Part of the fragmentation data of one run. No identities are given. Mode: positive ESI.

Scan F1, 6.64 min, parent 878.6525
m/e | Rel. Int.
---: | ---:
878.6403 | 100
861.6162 | 9
862.6149 | 5
133.0840 | 4
221.1387 | 2
271.2657 | 2
315.2880 | 2
265.1641 | 2
267.1822 | 2
117.0935 | 1
548.3356 | 1
796.5355 | 1
676.0146 | 1
111.1160 | 1

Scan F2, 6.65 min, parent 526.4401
m/e | Rel. Int.
---: | ---:
509.4034 | 100
327.2014 | 35
510.4072 | 24
133.0862 | 15
315.2914 | 10
177.1128 | 10
328.2031 | 9
221.1376 | 7
511.4103 | 7
271.2625 | 7
283.1752 | 6

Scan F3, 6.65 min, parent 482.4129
m/e | Rel. Int.
---: | ---:
465.3783 | 100
283.1748 | 43
466.3823 | 28
177.1119 | 17
133.0862 | 13
221.1379 | 7
284.1793 | 7
271.2627 | 6
227.2381 | 6

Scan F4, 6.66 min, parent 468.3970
m/e | Rel. Int.
---: | ---:
451.3622 | 100
283.1758 | 25
177.1123 | 22
133.0861 | 19
452.3670 | 17
468.3901 | 16
257.2472 | 14
362.2217 | 13
301.2730 | 9
221.1363 | 9
169.1941 | 8
243.1501 | 8
284.1757 | 7
265.1630 | 6

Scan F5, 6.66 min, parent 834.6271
m/e | Rel. Int.
---: | ---:
817.5874 | 100
133.0859 | 58
818.5884 | 54
315.2972 | 29
819.5930 | 24
397.2499 | 22
309.1946 | 20
635.3856 | 18
177.1119 | 16
227.2355 | 13
205.1419 | 12
626.9588 | 12
766.8781 | 12
827.5275 | 12

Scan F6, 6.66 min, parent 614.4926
m/e | Rel. Int.
---: | ---:
614.4836 | 100
597.4564 | 39
598.4610 | 14
415.2531 | 10
133.0851 | 8
177.1124 | 6
221.1363 | 5
599.4597 | 4
315.2899 | 4
265.1645 | 4
416.2585 | 3
371.2315 | 3
219.1210 | 2
582.3566 | 2

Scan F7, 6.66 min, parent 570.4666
m/e | Rel. Int.
---: | ---:
553.4315 | 100
371.2276 | 26
554.4328 | 26
177.1130 | 10
133.0857 | 10
315.2863 | 8
221.1395 | 7
271.2606 | 6
372.2305 | 6
183.2081 | 6

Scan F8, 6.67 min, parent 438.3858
m/e | Rel. Int.
---: | ---:
421.3526 | 100
239.1497 | 66
133.0857 | 35
422.3555 | 25
177.1120 | 13
423.3577 | 9
240.1521 | 8
199.1212 | 5
315.2898 | 5
221.1399 | 4

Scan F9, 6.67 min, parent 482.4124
m/e | Rel. Int.
---: | ---:
465.3786 | 100
283.1747 | 57
466.3803 | 21
133.0848 | 18
177.1123 | 13
284.1793 | 9
221.1401 | 6
467.3834 | 5
265.1649 | 5
315.2875 | 4

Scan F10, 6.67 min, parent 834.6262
m/e | Rel. Int.
---: | ---:
834.6146 | 100
817.5893 | 6
818.5884 | 3
737.4973 | 2
133.0824 | 2
177.1095 | 2
819.5984 | 2
221.1365 | 2
315.2874 | 2
271.2685 | 2
635.3806 | 1
309.1874 | 1
161.1192 | 1
773.5748 | 1

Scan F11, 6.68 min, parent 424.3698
m/e | Rel. Int.
---: | ---:
407.3365 | 100
133.0858 | 60
239.1481 | 52
257.2454 | 21
408.3410 | 20
213.2167 | 19
177.1116 | 18
240.1521 | 13
221.1425 | 13
301.2731 | 11
424.3666 | 9
241.1559 | 8
111.1180 | 8
422.3539 | 8

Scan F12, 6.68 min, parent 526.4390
m/e | Rel. Int.
---: | ---:
509.4035 | 100
526.4316 | 75
327.2004 | 51
510.4067 | 32
133.0872 | 19
177.1116 | 16
511.4110 | 8
221.1387 | 7
315.2868 | 6
328.2048 | 5
239.1487 | 5
428.2700 | 4
265.1681 | 4

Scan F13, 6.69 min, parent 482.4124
m/e | Rel. Int.
---: | ---:
465.3784 | 100
283.1758 | 53
466.3825 | 25
177.1123 | 19
133.0861 | 18
221.1385 | 7
284.1782 | 7
183.2118 | 6
271.2623 | 6
467.3811 | 4
315.2892 | 4

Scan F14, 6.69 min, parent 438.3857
m/e | Rel. Int.
---: | ---:
421.3519 | 100
239.1495 | 78
422.3571 | 22
133.0858 | 22
177.1115 | 12
240.1519 | 7
423.3537 | 6
221.1370 | 6
195.1204 | 5
271.2580 | 5
183.2118 | 5
377.3250 | 5

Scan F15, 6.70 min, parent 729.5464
m/e | Rel. Int.
---: | ---:
547.3299 | 100
133.0865 | 99
177.1123 | 78
548.3372 | 67
265.1648 | 51
221.1404 | 49
309.1931 | 43
315.2906 | 43
353.2187 | 43
359.3088 | 39
271.2619 | 31
327.1954 | 31
227.2365 | 29
316.2897 | 27

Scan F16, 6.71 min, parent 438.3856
m/e | Rel. Int.
---: | ---:
421.3514 | 100
239.1491 | 80
422.3548 | 24
133.0862 | 24
177.1125 | 13
240.1509 | 9
423.3594 | 7
221.1408 | 5
195.1206 | 5
183.2104 | 4

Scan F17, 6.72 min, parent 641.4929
m/e | Rel. Int.
---: | ---:
325.1990 | 100
337.1040 | 79
133.0860 | 58
459.2772 | 57
177.1121 | 54
341.1718 | 41
221.1374 | 31
265.1610 | 28
460.2856 | 28
338.1069 | 27
315.2896 | 24
183.2115 | 23
309.1893 | 21
326.2019 | 20

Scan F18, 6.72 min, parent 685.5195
m/e | Rel. Int.
---: | ---:
221.1392 | 100
133.0849 | 75
503.3073 | 72
177.1130 | 66
315.2889 | 56
271.2643 | 50
265.1646 | 49
183.2107 | 32
597.4638 | 29
227.2349 | 25
415.2545 | 25
309.1886 | 24
353.2118 | 23
113.1357 | 21

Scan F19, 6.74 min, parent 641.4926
m/e | Rel. Int.
---: | ---:
325.1976 | 100
337.1039 | 62
459.2792 | 32
177.1115 | 29
221.1379 | 26
338.1061 | 26
133.0855 | 26
315.2891 | 23
326.2000 | 19
309.1938 | 13
265.1664 | 13
117.0923 | 11
341.1723 | 10
623.4299 | 9

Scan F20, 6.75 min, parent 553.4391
m/e | Rel. Int.
---: | ---:
133.0856 | 100
371.2274 | 94
177.1124 | 59
221.1392 | 32
315.2898 | 32
372.2339 | 25
265.1635 | 21
183.2098 | 19
134.0892 | 18
271.2614 | 15
309.1888 | 14
222.1421 | 11
465.3783 | 11
239.1478 | 11

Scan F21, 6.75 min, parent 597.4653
m/e | Rel. Int.
---: | ---:
597.4584 | 100
133.0856 | 84
415.2541 | 63
177.1125 | 38
265.1640 | 23
227.2359 | 18
271.2616 | 15
416.2555 | 15
221.1391 | 15
315.2885 | 14
134.0905 | 13
183.2119 | 12
117.0901 | 11
309.1898 | 11

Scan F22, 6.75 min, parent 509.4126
m/e | Rel. Int.
---: | ---:
327.2012 | 100
133.0859 | 75
509.4057 | 69
177.1134 | 44
221.1387 | 25
271.2600 | 21
315.2899 | 20
239.1464 | 18
283.1752 | 12
328.2039 | 12
178.1154 | 11
265.1667 | 10
183.2102 | 9
113.1332 | 9

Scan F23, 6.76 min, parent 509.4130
m/e | Rel. Int.
---: | ---:
327.2009 | 100
133.0860 | 69
177.1122 | 39
221.1379 | 17
283.1747 | 15
328.2063 | 14
183.2113 | 13
271.2616 | 9
227.2346 | 8
127.1461 | 7
239.1465 | 6
184.2144 | 6
178.1140 | 6
465.3777 | 6

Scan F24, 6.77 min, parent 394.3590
m/e | Rel. Int.
---: | ---:
195.1232 | 100
377.3268 | 45
133.0862 | 16
378.3279 | 10
196.1249 | 9
177.1113 | 7

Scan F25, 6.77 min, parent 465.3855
m/e | Rel. Int.
---: | ---:
283.1755 | 100
133.0861 | 55
177.1125 | 43
465.3785 | 33
183.2113 | 18
195.1196 | 14
127.1487 | 10
239.1498 | 10
271.2623 | 9
284.1789 | 8
222.1392 | 5
161.1179 | 5
221.1391 | 5
113.1322 | 5

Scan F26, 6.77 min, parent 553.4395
m/e | Rel. Int.
---: | ---:
371.2271 | 100
553.4312 | 100
177.1124 | 79
133.0866 | 59
315.2902 | 43
221.1385 | 40
183.2095 | 31
372.2362 | 23
271.2677 | 16
265.1669 | 16
309.1931 | 16
161.1153 | 15
178.1164 | 15
551.3389 | 14

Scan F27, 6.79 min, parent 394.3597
m/e | Rel. Int.
---: | ---:
195.1235 | 100
377.3266 | 53
133.0866 | 14
378.3291 | 10
177.1128 | 5
196.1256 | 4

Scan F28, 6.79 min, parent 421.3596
m/e | Rel. Int.
---: | ---:
239.1495 | 100
133.0859 | 46
177.1136 | 12
240.1540 | 9
183.2091 | 9
195.1210 | 8
178.1138 | 6
127.1491 | 5
271.2643 | 5
221.1344 | 5
241.1513 | 4

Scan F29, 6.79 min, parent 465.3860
m/e | Rel. Int.
---: | ---:
283.1754 | 100
133.0863 | 66
177.1116 | 21
284.1773 | 15
239.1470 | 13
195.1200 | 9
221.1375 | 7
240.1456 | 7
271.2683 | 7
141.1673 | 7
183.2104 | 6
421.3498 | 6
107.0729 | 5
315.2887 | 5

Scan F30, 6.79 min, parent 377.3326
m/e | Rel. Int.
---: | ---:
195.1228 | 100
133.0861 | 41
177.1130 | 15
196.1259 | 11
107.0729 | 6
113.1326 | 5
127.1501 | 5
151.0964 | 4
183.2078 | 4

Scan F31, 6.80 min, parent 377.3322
m/e | Rel. Int.
---: | ---:
195.1237 | 100
133.0868 | 33
377.3267 | 30
177.1126 | 20
151.0968 | 9
196.1277 | 7
127.1477 | 6
183.2085 | 5

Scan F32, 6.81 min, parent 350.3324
m/e | Rel. Int.
---: | ---:
151.0967 | 100
333.3014 | 28
133.0860 | 10
152.0999 | 7
334.3065 | 7
115.0890 | 5
127.1490 | 5

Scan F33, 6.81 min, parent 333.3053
m/e | Rel. Int.
---: | ---:
149.0598 | 100
151.0954 | 87
133.0866 | 36
105.0348 | 29
127.1461 | 22
183.2085 | 16
259.1672 | 9
255.9890 | 8
311.0627 | 8
231.1666 | 8
319.2939 | 8
106.0376 | 8
152.0955 | 8
157.1003 | 8

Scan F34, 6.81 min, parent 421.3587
m/e | Rel. Int.
---: | ---:
239.1484 | 100
133.0858 | 53
177.1124 | 12
240.1503 | 11
195.1247 | 10
113.1345 | 9
271.2591 | 8
151.0976 | 8
294.1292 | 6
127.1476 | 6
134.0894 | 5
178.1153 | 5
221.1368 | 5
377.3174 | 5

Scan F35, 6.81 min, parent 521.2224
m/e | Rel. Int.
---: | ---:
521.2151 | 100
133.0856 | 7
195.1183 | 5
474.1774 | 5
233.0932 | 5
447.6960 | 5
177.0903 | 4
206.1342 | 4
300.2885 | 4
321.1719 | 4
507.5120 | 4
255.2328 | 4
177.1157 | 4
228.1325 | 4

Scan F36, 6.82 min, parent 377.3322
m/e | Rel. Int.
---: | ---:
195.1233 | 100
133.0851 | 23
196.1273 | 12
177.1107 | 12
151.0963 | 8
113.1313 | 6
183.2101 | 6
107.0715 | 5
127.1494 | 4
227.2335 | 4

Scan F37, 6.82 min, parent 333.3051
m/e | Rel. Int.
---: | ---:
151.0970 | 100
149.0595 | 82
133.0879 | 19
105.0326 | 13
333.3004 | 10
127.1483 | 8
152.1011 | 8
331.2304 | 8
128.1547 | 7
294.0457 | 7
89.0662 | 7
135.1208 | 6
107.0734 | 6
183.2134 | 6

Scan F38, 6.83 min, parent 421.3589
m/e | Rel. Int.
---: | ---:
239.1480 | 100
133.0860 | 75
177.1108 | 21
151.0960 | 21
240.1546 | 17
221.1351 | 10
195.1224 | 9
125.0941 | 8
271.2621 | 8
175.1498 | 7
164.0790 | 7
330.1493 | 7
137.0575 | 6
227.2373 | 6

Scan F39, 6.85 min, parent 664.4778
m/e | Rel. Int.
---: | ---:
664.4681 | 100
661.5151 | 9
365.1389 | 6
660.5242 | 6
337.1013 | 4
366.1418 | 3
429.3111 | 3
225.2318 | 2
659.8798 | 2
156.1348 | 2
218.9827 | 2
325.1993 | 2
133.0868 | 2
492.4854 | 2

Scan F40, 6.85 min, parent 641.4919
m/e | Rel. Int.
---: | ---:
177.1113 | 100
459.2805 | 95
133.0862 | 78
265.1688 | 41
309.1913 | 38
315.2928 | 33
221.1391 | 32
325.2009 | 31
598.4434 | 28
183.2091 | 28
175.1002 | 25
337.1024 | 25
184.2159 | 22
227.2369 | 22

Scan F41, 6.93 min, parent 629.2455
m/e | Rel. Int.
---: | ---:
629.2366 | 100
281.2469 | 24
427.3463 | 18
163.0762 | 16
365.1408 | 11
400.3732 | 10
448.2262 | 9
435.3427 | 9
204.1550 | 8
261.1040 | 8
276.1842 | 8
163.1127 | 8
620.9208 | 8
623.3856 | 8

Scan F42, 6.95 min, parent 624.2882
m/e | Rel. Int.
---: | ---:
163.0747 | 100
105.0340 | 51
221.1176 | 29
337.1059 | 26
338.1063 | 22
164.0794 | 19
427.3561 | 17
427.1802 | 15
620.4349 | 14
159.1204 | 12
311.2607 | 11
106.0364 | 11
445.3641 | 10
228.1902 | 9

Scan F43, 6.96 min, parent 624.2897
m/e | Rel. Int.
---: | ---:
163.0757 | 100
105.0336 | 30
221.1188 | 22
369.1339 | 21
337.1036 | 17
164.0796 | 16
620.4409 | 13
427.1735 | 12
621.4489 | 10
353.2374 | 8
448.3943 | 7
435.3174 | 6
276.1609 | 6
453.2364 | 6

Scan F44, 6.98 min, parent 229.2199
m/e | Rel. Int.
---: | ---:
229.2163 | 100
103.0757 | 39
117.0906 | 25
109.1027 | 17
145.1222 | 16
111.0791 | 11
107.0831 | 10
125.0930 | 10
131.1076 | 10
149.0609 | 9
163.9380 | 9
187.1646 | 8
149.1328 | 8
123.1197 | 7

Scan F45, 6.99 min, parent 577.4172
m/e | Rel. Int.
---: | ---:
575.4120 | 100
397.3466 | 46
495.3694 | 23
398.3497 | 20
577.4133 | 19
303.1839 | 15
496.3760 | 14
285.1727 | 11
133.1029 | 10
267.1628 | 9
304.1835 | 8
268.1623 | 7
399.3523 | 7
415.3622 | 7

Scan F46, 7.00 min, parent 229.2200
m/e | Rel. Int.
---: | ---:
229.2167 | 100
103.0745 | 32
117.0911 | 13
173.1549 | 12
159.1367 | 12
149.1338 | 12
209.1875 | 12
191.1852 | 10
106.0385 | 9
135.1176 | 9
139.1137 | 8
181.9481 | 8
208.1315 | 8
180.9304 | 8

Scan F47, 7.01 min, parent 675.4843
m/e | Rel. Int.
---: | ---:
365.1365 | 100
337.1051 | 33
366.1385 | 15
163.0744 | 13
133.0903 | 12
177.1108 | 11
347.2545 | 10
338.1066 | 8
491.3258 | 8
479.3855 | 7
395.2340 | 7
470.3218 | 6
335.2155 | 6
667.4631 | 6

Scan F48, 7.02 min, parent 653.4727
m/e | Rel. Int.
---: | ---:
653.4630 | 100
337.1039 | 99
365.1349 | 27
338.1064 | 24
133.0870 | 11
366.1346 | 10
644.9529 | 9
339.1123 | 8
651.4344 | 7
647.4139 | 7
117.0919 | 5
651.5380 | 5
166.0870 | 5
155.1019 | 5

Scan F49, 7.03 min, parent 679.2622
m/e | Rel. Int.
---: | ---:
365.1355 | 100
337.1054 | 70
366.1384 | 26
338.1122 | 13
247.0969 | 6
101.0577 | 6
347.9551 | 6
376.7588 | 6
388.9193 | 6
675.4548 | 6
124.0800 | 5
338.0719 | 5
366.1979 | 5
677.4421 | 5

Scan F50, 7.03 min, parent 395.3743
m/e | Rel. Int.
---: | ---:
195.1233 | 100
377.3258 | 73
145.1017 | 27
378.3285 | 22
133.0860 | 19
159.1154 | 18
275.2754 | 17
133.1019 | 16
196.1271 | 15
147.1161 | 14
241.1946 | 13
117.0689 | 12
213.1646 | 12
255.2108 | 11

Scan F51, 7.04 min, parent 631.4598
m/e | Rel. Int.
---: | ---:
629.2378 | 100
409.1275 | 35
261.1074 | 18
507.2022 | 14
337.1057 | 12
133.0824 | 9
287.0888 | 7
338.1138 | 7
625.4177 | 7
262.1137 | 6
622.9331 | 6
508.2088 | 6
410.1323 | 5
411.1243 | 5

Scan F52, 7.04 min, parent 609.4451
m/e | Rel. Int.
---: | ---:
609.4368 | 100
395.3646 | 24
601.4208 | 21
600.9219 | 16
396.3682 | 14
177.1117 | 13
221.1168 | 13
601.9225 | 12
163.0766 | 11
117.0909 | 9
133.0856 | 8
333.1867 | 8
105.0343 | 8
285.2717 | 8

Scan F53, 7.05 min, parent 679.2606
m/e | Rel. Int.
---: | ---:
365.1348 | 100
337.1036 | 33
366.1418 | 14
677.3946 | 8
367.1438 | 7
395.3658 | 7
631.3996 | 6
105.0766 | 4
175.1131 | 4
237.0285 | 4
245.9949 | 4
677.4677 | 4
232.9232 | 4
333.2128 | 4

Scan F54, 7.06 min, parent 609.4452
m/e | Rel. Int.
---: | ---:
395.3672 | 100
601.4268 | 36
600.9227 | 28
396.3707 | 27
163.0755 | 24
159.1169 | 20
311.2589 | 19
221.1139 | 18
531.3823 | 16
376.2764 | 13
393.3649 | 13
414.3010 | 13
133.0861 | 12
502.8330 | 12

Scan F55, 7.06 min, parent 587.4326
m/e | Rel. Int.
---: | ---:
133.0847 | 100
579.4136 | 98
578.9072 | 93
581.8830 | 72
177.1122 | 64
581.3874 | 60
117.0897 | 35
582.3876 | 32
579.9102 | 28
480.7952 | 25
102.0715 | 24
269.2596 | 24
198.2356 | 22
413.2954 | 22

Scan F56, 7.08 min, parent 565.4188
m/e | Rel. Int.
---: | ---:
565.4105 | 100
556.8989 | 24
133.0857 | 12
557.4014 | 12
559.3761 | 8
557.9015 | 8
559.8755 | 5
563.3508 | 5
177.1109 | 4
265.1645 | 3
289.1688 | 3
560.3727 | 3
558.4066 | 2
558.9127 | 2

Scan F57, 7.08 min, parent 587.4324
m/e | Rel. Int.
---: | ---:
587.4257 | 100
578.9048 | 25
133.0882 | 21
579.9070 | 21
579.4107 | 17
127.1516 | 9
233.0809 | 9
472.2899 | 9
513.2567 | 9
124.0777 | 8
454.6895 | 8
566.3972 | 8
102.0653 | 8
134.0851 | 8

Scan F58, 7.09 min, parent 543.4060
m/e | Rel. Int.
---: | ---:
543.3991 | 100
534.8848 | 26
535.3853 | 21
537.3614 | 14
133.0867 | 11
537.8598 | 6
535.8806 | 5
536.3842 | 5
523.3325 | 4
349.7719 | 3
274.1736 | 3
295.6879 | 3
436.7766 | 3
526.8761 | 3

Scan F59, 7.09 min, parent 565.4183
m/e | Rel. Int.
---: | ---:
565.4117 | 100
556.8939 | 49
557.3993 | 35
133.0857 | 16
134.0920 | 15
563.3851 | 15
559.3658 | 14
234.0746 | 12
563.3322 | 12
117.0919 | 10
149.0059 | 10
512.9371 | 10
558.9034 | 9
224.0606 | 9

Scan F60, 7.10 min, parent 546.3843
m/e | Rel. Int.
---: | ---:
543.3975 | 100
543.9006 | 98
546.3773 | 86
534.8865 | 39
544.4009 | 30
537.8618 | 30
537.3652 | 28
133.0867 | 26
535.3852 | 24
535.8875 | 20
428.2662 | 11
439.7469 | 9
177.1133 | 9
437.2827 | 9

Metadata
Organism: Homo sapiens
Acquired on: maXis
Preparation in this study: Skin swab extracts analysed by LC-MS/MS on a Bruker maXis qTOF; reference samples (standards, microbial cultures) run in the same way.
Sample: material: skin swab
Project: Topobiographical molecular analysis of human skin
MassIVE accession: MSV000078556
